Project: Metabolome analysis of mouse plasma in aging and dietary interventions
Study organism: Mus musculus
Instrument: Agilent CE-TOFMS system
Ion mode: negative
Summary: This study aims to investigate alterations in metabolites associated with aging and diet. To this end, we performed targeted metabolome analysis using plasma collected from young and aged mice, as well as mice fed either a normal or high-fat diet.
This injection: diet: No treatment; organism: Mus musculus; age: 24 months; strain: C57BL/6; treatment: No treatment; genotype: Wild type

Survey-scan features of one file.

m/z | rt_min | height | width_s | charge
60.909 | 1.87 | 2.9e3 | 6 | -
118.534 | 1.87 | 2.0e3 | 5 | -
121.535 | 1.87 | 1.9e3 | 5 | -
121.946 | 1.87 | 1.5e3 | 7 | -
60.329 | 1.88 | 5.3e3 | 7 | -
60.542 | 1.88 | 4.1e3 | 4 | -
121.767 | 1.88 | 1.7e3 | 6 | -
73.030 | 1.88 | 1.4e3 | 37 | -
118.426 | 1.89 | 2.2e3 | 10 | -
60.185 | 1.91 | 7.4e3 | 47 | -
137.044 | 1.92 | 1.9e3 | 10 | -
92.224 | 1.93 | 3.5e3 | 11 | -
121.420 | 1.93 | 2.2e3 | 7 | -
121.573 | 1.93 | 1.9e3 | 6 | -
118.965 | 1.93 | 1.9e3 | 9 | -
60.239 | 1.95 | 6.0e3 | 4 | -
60.578 | 1.95 | 3.8e3 | 5 | -
682.012 | 1.95 | 1.8e3 | 5 | -
61.186 | 1.97 | 2.7e3 | 7 | -
58.866 | 1.98 | 4.4e3 | 5 | -
134.044 | 1.98 | 2.2e3 | 29 | -
61.596 | 1.98 | 1.7e3 | 7 | -
60.447 | 1.99 | 4.6e3 | 7 | -
118.933 | 1.99 | 2.0e3 | 9 | -
123.990 | 2.01 | 2.3e3 | 4 | -
120.358 | 2.02 | 5.3e3 | 7 | -
121.407 | 2.04 | 2.3e3 | 9 | -
137.048 | 2.04 | 2.1e3 | 49 | -
121.561 | 2.04 | 1.9e3 | 4 | -
60.514 | 2.06 | 4.0e3 | 7 | -
122.042 | 2.06 | 3.2e3 | 5 | -
121.144 | 2.06 | 3.0e3 | 5 | -
58.803 | 2.07 | 4.4e3 | 7 | -
60.582 | 2.07 | 3.9e3 | 10 | -
60.664 | 2.07 | 3.7e3 | 6 | -
120.811 | 2.07 | 3.2e3 | 5 | -
144.996 | 2.09 | 1.7e3 | 29 | -
194.984 | 2.09 | 1.5e3 | 13 | -
59.779 | 2.10 | 1.1e4 | 9 | -
60.823 | 2.10 | 2.8e3 | 6 | -
